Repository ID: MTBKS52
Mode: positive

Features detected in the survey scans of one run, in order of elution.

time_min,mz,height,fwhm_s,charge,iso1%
17.11,413.274,4.2e1,4,-,-
17.11,617.576,2.7e1,10,-,-
17.11,441.294,2.3e1,5,-,-
17.11,537.501,2.1e1,2,-,-
17.11,709.728,1.4e1,4,-,-
17.11,667.697,1.4e1,3,-,-
17.11,105.958,1.2e1,8,-,-
17.12,487.371,3.2e1,6,-,-
17.12,419.321,3.1e1,3,-,-
17.12,549.518,3.0e1,7,-,-
17.12,570.607,2.6e1,5,-,-
17.12,645.627,2.0e1,7,-,-
17.12,740.696,1.2e1,9,-,-
17.12,528.467,1.0e1,4,-,-
17.12,589.537,2.9e1,6,-,-
17.12,111.020,1.7e1,10,-,-
17.12,421.341,1.5e1,5,-,-
17.12,183.202,6.3e0,4,-,-
17.13,635.629,4.2e1,15,-,-
17.13,638.655,4.0e1,7,-,-
17.13,399.319,3.7e1,6,-,-
17.13,565.549,3.4e1,10,-,-
17.13,583.585,3.2e1,3,-,-
17.13,572.514,3.0e1,7,-,-
17.13,600.554,2.6e1,5,-,-
17.13,597.620,2.2e1,8,-,-
17.13,535.506,2.1e1,5,-,-
17.14,273.174,4.4e1,12,-,-
17.14,649.644,3.6e1,4,-,-
17.14,692.696,3.2e1,5,-,-
17.14,551.527,2.9e1,12,-,-
17.14,684.636,2.2e1,13,-,-
17.14,687.443,2.2e1,3,-,-
17.14,541.548,2.0e1,6,-,-
17.14,507.448,2.0e1,4,-,-
17.14,102.091,2.0e1,7,-,-
17.14,158.968,1.7e1,4,-,-
17.14,699.626,1.5e1,3,-,-
17.15,574.525,3.9e1,7,-,-
17.15,595.598,3.4e1,9,-,-
17.15,129.989,2.4e1,5,-,-
17.15,754.728,9.1e0,4,-,-
17.16,621.604,3.8e1,12,-,-
17.16,510.502,2.7e1,3,-,-
17.16,629.561,2.2e1,5,-,-
17.16,495.476,1.2e1,4,-,-
17.17,603.559,3.5e1,8,-,-
17.17,443.340,3.4e1,6,-,-
17.17,226.957,2.8e1,4,-,-
17.17,601.543,2.7e1,13,-,-
17.17,569.588,2.2e1,4,-,-
17.17,158.963,2.0e1,3,-,-
17.17,170.098,1.3e1,11,-,-
17.17,497.485,1.2e1,5,-,-
17.17,149.025,1.1e1,6,-,-
17.17,105.963,8.1e0,5,-,-
17.17,562.538,4.3e1,12,-,-
17.17,577.558,2.5e1,6,-,-
17.17,519.468,2.3e1,6,-,-
17.17,559.491,2.3e1,9,-,-
17.17,229.141,2.0e1,8,-,-
17.17,739.686,1.0e1,3,-,-
17.18,182.195,4.2e1,13,-,-
17.18,587.531,3.7e1,6,-,-
17.18,619.600,3.1e1,9,-,-
17.18,556.571,2.6e1,7,-,-
17.18,613.541,2.6e1,3,-,-
17.18,111.022,1.5e1,6,-,-
17.18,699.219,1.4e1,4,-,-
17.18,478.442,1.3e1,6,-,-
17.19,672.634,3.9e1,10,-,-
17.19,609.606,3.7e1,7,-,-
17.19,605.579,3.6e1,9,-,-
17.19,393.323,1.9e1,5,-,-
17.19,243.118,6.1e0,4,-,-
17.20,593.576,3.5e1,6,-,-
17.20,702.685,2.9e1,7,-,-
17.20,535.495,2.5e1,10,-,-
17.21,593.586,4.2e1,11,-,-
17.21,569.567,2.8e1,5,-,-
17.21,546.511,2.3e1,4,-,-
17.21,694.709,2.2e1,4,-,-
17.21,657.596,1.9e1,3,-,-
17.21,727.689,1.1e1,4,-,-
17.21,457.342,9.1e0,4,-,-
17.22,621.619,3.3e1,4,-,-
17.22,527.548,1.4e1,4,-,-
17.22,724.672,1.3e1,7,-,-
17.23,588.542,3.7e1,11,-,-
17.23,567.565,3.7e1,3,-,-
17.23,103.961,2.7e1,11,-,-
17.23,391.293,1.7e1,3,-,-
17.23,637.640,3.1e1,11,-,-
17.23,129.992,2.3e1,12,-,-
17.23,659.619,2.0e1,5,-,-
17.23,544.494,1.7e1,3,-,-
17.24,561.527,2.8e1,5,-,-
17.24,740.695,1.6e1,5,-,-
17.24,105.955,1.5e1,9,-,-
17.25,146.986,3.5e1,3,-,-
17.25,413.276,3.2e1,5,-,-
17.25,508.479,3.2e1,28,-,-
17.25,665.678,3.1e1,5,-,-
17.25,534.492,2.9e1,5,-,-
17.25,506.477,1.9e1,12,-,-
17.26,690.680,4.3e1,14,-,-
17.26,522.499,4.2e1,7,-,-
17.26,676.661,4.1e1,4,-,-
17.26,548.515,3.9e1,21,-,-
17.26,339.352,3.8e1,11,-,-
17.26,586.523,3.0e1,2,-,-
17.26,583.595,2.2e1,4,-,-
17.26,687.654,1.9e1,2,-,-
17.26,708.726,1.6e1,5,-,-
17.26,362.930,1.0e1,7,-,-
17.27,510.497,3.3e1,6,-,-
17.27,102.091,2.5e1,5,-,-
17.27,584.603,2.4e1,3,-,-
17.27,631.587,2.3e1,4,-,-
17.27,391.279,2.2e1,5,-,-
17.27,545.496,2.0e1,6,-,-
17.28,536.512,4.3e1,9,-,-
17.28,602.562,3.9e1,5,-,-
17.28,589.562,2.8e1,4,-,-
17.28,558.502,2.2e1,7,-,-
17.28,744.734,1.8e1,4,-,-
17.28,575.406,1.7e1,12,-,-
17.28,480.456,1.4e1,3,-,-
17.28,708.499,1.3e1,4,-,-
17.28,443.331,3.8e1,8,-,-
17.28,226.955,3.1e1,9,-,-
17.28,633.626,2.7e1,3,-,-
17.28,523.505,2.6e1,4,-,-
17.28,659.632,2.2e1,2,-,-
17.29,652.671,4.3e1,16,-,-
17.29,362.930,1.0e1,7,-,-
17.30,630.580,3.8e1,10,-,-
17.30,182.192,3.8e1,4,-,-
17.30,551.535,3.1e1,11,-,-
17.30,430.922,9.4e0,7,-,-
17.31,678.669,4.4e1,5,-,-
17.31,487.361,3.4e1,11,-,-
17.31,575.525,3.4e1,10,-,-
17.31,399.322,3.3e1,6,1,24
17.31,158.970,2.4e1,5,-,-
17.31,585.498,1.7e1,3,-,-
17.31,304.975,1.6e1,5,-,-
17.31,112.116,7.1e0,11,-,-
17.32,635.621,4.1e1,3,-,-
17.32,565.551,3.8e1,6,-,-
17.32,526.426,2.7e1,3,-,-
17.32,545.496,2.0e1,6,-,-
17.32,466.438,1.2e1,5,-,-
17.33,579.568,3.3e1,8,-,-
17.33,621.438,1.5e1,4,-,-
17.33,124.087,1.2e1,3,-,-
17.33,684.197,8.1e0,3,-,-
17.34,609.611,3.7e1,6,-,-
17.34,600.543,2.6e1,3,-,-
17.34,732.749,2.2e1,4,-,-
17.34,713.646,1.5e1,4,-,-
17.34,476.416,1.0e1,3,-,-
17.35,644.602,4.4e1,9,-,-
17.35,526.538,3.7e1,8,-,-
17.35,589.548,3.6e1,7,-,-
17.35,587.517,3.2e1,7,-,-
17.35,719.731,1.3e1,6,-,-
17.36,581.583,3.9e1,10,-,-
17.36,595.587,3.8e1,4,-,-
17.36,591.561,3.7e1,8,-,-
17.36,536.517,3.4e1,6,-,-
17.36,684.624,2.2e1,7,-,-
17.36,495.453,1.9e1,7,-,-
17.36,671.625,1.0e1,3,-,-
17.37,540.544,4.4e1,9,-,-
17.37,562.528,4.1e1,4,-,-
17.37,605.581,3.5e1,6,-,-
17.37,649.643,3.0e1,4,-,-
17.37,744.711,2.3e1,5,-,-
17.38,635.631,3.3e1,4,-,-
17.38,661.641,2.9e1,5,-,-
17.38,728.679,2.0e1,6,-,-
17.38,599.533,1.9e1,7,-,-
17.38,732.717,1.9e1,4,-,-
17.38,547.508,1.7e1,5,-,-
17.38,543.550,9.3e0,5,-,-
17.39,534.506,2.9e1,8,-,-
17.39,512.522,2.6e1,4,-,-
17.39,546.504,2.3e1,4,-,-
17.39,691.684,2.0e1,5,-,-
17.39,496.482,2.0e1,4,-,-
17.39,657.588,1.8e1,4,-,-
17.39,365.903,8.1e0,4,-,-
17.39,595.599,3.7e1,4,-,-
17.39,158.970,2.9e1,7,-,-
17.39,704.682,2.6e1,3,-,-
17.39,651.651,2.6e1,5,-,-
17.39,619.613,2.5e1,3,-,-
17.40,674.645,4.2e1,14,-,-
17.40,605.572,3.9e1,7,-,-
17.40,658.620,3.6e1,6,-,-
17.40,149.930,9.1e0,4,-,-
17.41,550.527,4.2e1,12,-,-
17.42,628.589,3.2e1,5,-,-
17.42,768.724,1.0e1,4,-,-
17.42,711.648,8.1e0,4,-,-
17.43,672.648,3.6e1,4,-,-
17.43,331.217,1.4e1,6,-,-
17.44,686.649,3.7e1,13,-,-
17.44,702.687,2.8e1,5,-,-
17.44,612.546,2.2e1,4,-,-
17.44,797.507,2.1e1,3,-,-
17.44,129.988,2.0e1,6,-,-
17.45,665.673,3.2e1,8,-,-
17.45,577.547,3.1e1,16,-,-
17.45,601.532,2.8e1,8,-,-
17.45,585.514,2.0e1,5,-,-
17.45,758.734,1.6e1,3,-,-
17.45,667.569,1.2e1,3,-,-
17.45,124.086,1.1e1,6,-,-
17.45,522.503,4.1e1,9,-,-
17.45,630.586,3.9e1,5,-,-
17.45,226.957,2.8e1,6,-,-
17.45,643.589,2.0e1,4,-,-
17.45,111.023,1.3e1,12,-,-
17.46,524.518,3.7e1,7,-,-
17.46,623.627,3.7e1,7,-,-
17.46,619.598,3.5e1,5,-,-
17.46,539.531,2.9e1,5,-,-
17.46,615.549,2.5e1,3,-,-
17.46,102.094,2.2e1,3,-,-
17.46,533.484,1.6e1,3,-,-
17.46,516.445,1.3e1,4,-,-
17.46,478.438,1.2e1,4,-,-
17.47,588.553,3.8e1,8,-,-
17.47,638.646,3.7e1,3,-,-
17.47,495.461,1.9e1,3,-,-
17.48,690.692,4.1e1,5,-,-
17.48,642.590,2.9e1,10,-,-
17.48,716.686,2.1e1,6,-,-
17.49,704.692,3.3e1,6,-,-
17.49,491.429,1.2e1,4,-,-
17.50,605.584,3.5e1,4,-,-
17.50,560.524,3.5e1,6,-,-
17.50,574.522,3.2e1,5,-,-
17.50,635.611,3.2e1,3,-,-
17.50,714.668,2.3e1,5,-,-
17.50,556.568,2.3e1,4,-,-
17.50,511.501,2.1e1,8,-,-
17.50,687.657,1.9e1,5,-,-
17.50,339.353,2.9e1,5,-,-
17.50,684.644,2.8e1,5,-,-
17.50,675.650,2.5e1,14,-,-
17.50,746.750,1.4e1,5,-,-
17.50,157.086,9.1e0,6,-,-
17.50,557.595,8.3e0,6,-,-
17.51,526.530,3.4e1,13,-,-
17.51,672.640,3.2e1,2,-,-
17.51,553.544,2.9e1,7,-,-
17.51,661.646,2.6e1,8,-,-
17.51,656.607,2.6e1,4,-,-
17.51,505.441,1.6e1,5,-,-
17.51,170.101,1.3e1,3,-,-
17.51,727.692,1.0e1,5,-,-
17.52,554.558,4.3e1,3,-,-
17.52,591.560,4.1e1,4,-,-
17.52,563.522,3.3e1,2,-,-
17.52,685.632,2.2e1,6,-,-
17.52,653.688,2.1e1,4,-,-
17.52,667.660,1.8e1,3,-,-
17.52,723.710,1.1e1,5,-,-
17.53,670.625,2.8e1,5,-,-
17.54,603.561,3.8e1,21,-,-
17.54,522.496,3.0e1,6,-,-
17.54,579.574,2.7e1,3,-,-
17.54,521.478,1.7e1,3,-,-
17.54,492.452,1.5e1,5,-,-
17.54,478.428,1.3e1,5,-,-
17.54,124.092,1.2e1,6,-,-
17.55,692.712,3.6e1,3,-,-
17.55,548.519,3.2e1,4,-,-
17.55,549.515,3.1e1,5,-,-
17.55,645.599,2.5e1,6,-,-
17.55,728.688,2.3e1,3,-,-
17.55,532.474,2.3e1,3,-,-
17.55,542.551,2.1e1,6,-,-
17.55,533.482,2.0e1,3,-,-
17.56,638.655,3.4e1,4,-,-
17.56,581.573,3.3e1,4,-,-
17.56,512.515,3.0e1,8,-,-
17.56,570.586,1.8e1,4,-,-
17.56,679.673,1.5e1,5,-,-
17.57,644.615,4.4e1,8,-,-
17.57,607.607,3.0e1,4,-,-
17.57,690.684,2.8e1,5,-,-
17.57,547.488,2.4e1,7,-,-
17.57,136.026,1.4e1,3,-,-
17.57,543.440,1.2e1,3,-,-
17.58,550.535,4.2e1,3,-,-
17.58,696.631,2.1e1,5,-,-
17.59,570.481,1.7e1,7,-,-
17.60,250.177,1.6e1,5,-,-
17.60,514.538,1.3e1,3,-,-
17.61,598.807,1.2e1,4,-,-
17.61,124.086,1.1e1,6,-,-
17.61,470.465,8.1e0,6,-,-
17.61,129.989,3.2e1,7,-,-
17.61,560.507,3.1e1,5,-,-
17.61,551.527,3.0e1,13,-,-
17.61,651.655,3.0e1,4,-,-
17.62,637.647,3.7e1,4,-,-
17.62,690.663,3.6e1,5,-,-
17.62,589.550,2.3e1,9,-,-
17.62,145.991,2.3e1,5,-,-
17.62,626.567,2.0e1,4,-,-
17.62,667.713,1.2e1,4,-,-
17.63,649.647,2.8e1,5,-,-
17.63,541.555,2.1e1,6,-,-
17.63,543.581,6.1e0,4,-,-
17.64,674.641,4.4e1,6,-,-
17.64,607.595,3.6e1,8,-,-
17.64,734.793,3.5e1,8,-,-
17.64,704.706,3.1e1,5,-,-
17.64,215.130,2.4e1,5,-,-
17.64,484.495,1.5e1,4,-,-
17.64,557.463,1.4e1,5,-,-
17.64,259.159,1.0e1,3,-,-
17.65,639.642,2.2e1,5,-,-
17.65,631.578,2.0e1,3,-,-
17.65,629.568,1.9e1,7,-,-
17.65,190.989,1.2e1,5,-,-
17.66,642.597,3.4e1,8,-,-
17.66,802.780,2.9e1,11,-,-
17.66,561.521,2.9e1,11,-,-
17.66,326.878,2.5e1,3,-,-
17.66,870.767,2.4e1,4,-,-
17.66,766.737,2.1e1,6,-,-
17.66,359.240,1.6e1,4,-,-
17.66,1042.796,1.3e1,4,-,-
17.66,579.554,3.3e1,7,-,-
17.66,611.642,1.8e1,8,-,-
17.67,838.833,3.5e1,7,-,-
17.67,809.853,1.9e1,8,-,-
17.67,712.659,1.8e1,3,-,-
17.67,102.090,1.8e1,13,-,-
17.68,655.592,2.3e1,2,-,-
17.68,615.556,2.3e1,4,-,-
17.68,938.783,2.0e1,6,-,-
17.68,584.611,2.0e1,4,-,-
17.68,731.705,1.9e1,3,-,-
17.68,294.953,1.7e1,4,-,-
17.68,909.777,1.1e1,5,-,-
17.68,876.793,8.1e0,3,-,-
17.69,644.614,3.7e1,7,-,-
17.69,539.528,2.8e1,6,-,-
17.69,605.910,2.7e1,5,-,-
17.70,632.617,4.3e1,5,-,-
17.70,716.693,3.0e1,10,-,-
17.70,413.270,2.8e1,11,-,-
17.70,673.891,2.6e1,8,-,-
17.70,698.653,2.4e1,7,-,-
17.70,544.502,1.6e1,5,-,-
17.70,431.915,1.0e1,11,-,-
17.71,129.990,3.5e1,7,-,-
17.71,600.553,2.7e1,8,-,-
17.71,535.497,2.6e1,7,-,-
17.71,611.521,2.0e1,7,-,-
17.71,542.566,1.9e1,7,-,-
17.71,197.976,1.0e1,5,-,-
17.72,534.508,3.3e1,7,-,-
17.72,526.530,3.3e1,8,-,-
17.72,560.513,3.3e1,7,-,-
17.72,573.511,2.5e1,3,-,-
17.72,521.496,1.7e1,5,-,-
17.72,242.929,1.5e1,5,-,-
17.72,495.473,1.3e1,3,-,-
17.72,579.565,3.9e1,6,-,-
17.72,565.548,3.3e1,7,-,-
17.72,583.478,1.4e1,6,-,-
17.73,690.689,4.0e1,6,-,-
17.73,609.598,3.7e1,3,-,-
17.73,570.595,2.6e1,8,-,-
17.73,520.475,2.5e1,5,-,-
17.73,557.464,1.8e1,5,-,-
17.73,482.468,1.7e1,5,-,-
17.74,630.596,4.1e1,14,-,-
17.74,548.513,4.1e1,10,-,-
17.74,567.556,3.0e1,6,-,-
17.74,696.650,2.3e1,4,-,-
17.74,558.489,1.9e1,5,-,-
17.75,633.610,4.0e1,5,-,-
17.75,522.500,3.5e1,6,-,-
17.75,672.637,3.4e1,12,-,-
17.75,563.526,3.0e1,4,-,-
17.75,601.541,2.5e1,4,-,-
17.75,215.133,2.3e1,4,-,-
17.75,741.871,1.8e1,6,-,-
17.75,124.088,1.0e1,6,-,-
17.76,574.531,3.9e1,16,-,-
17.76,619.607,3.3e1,4,-,-
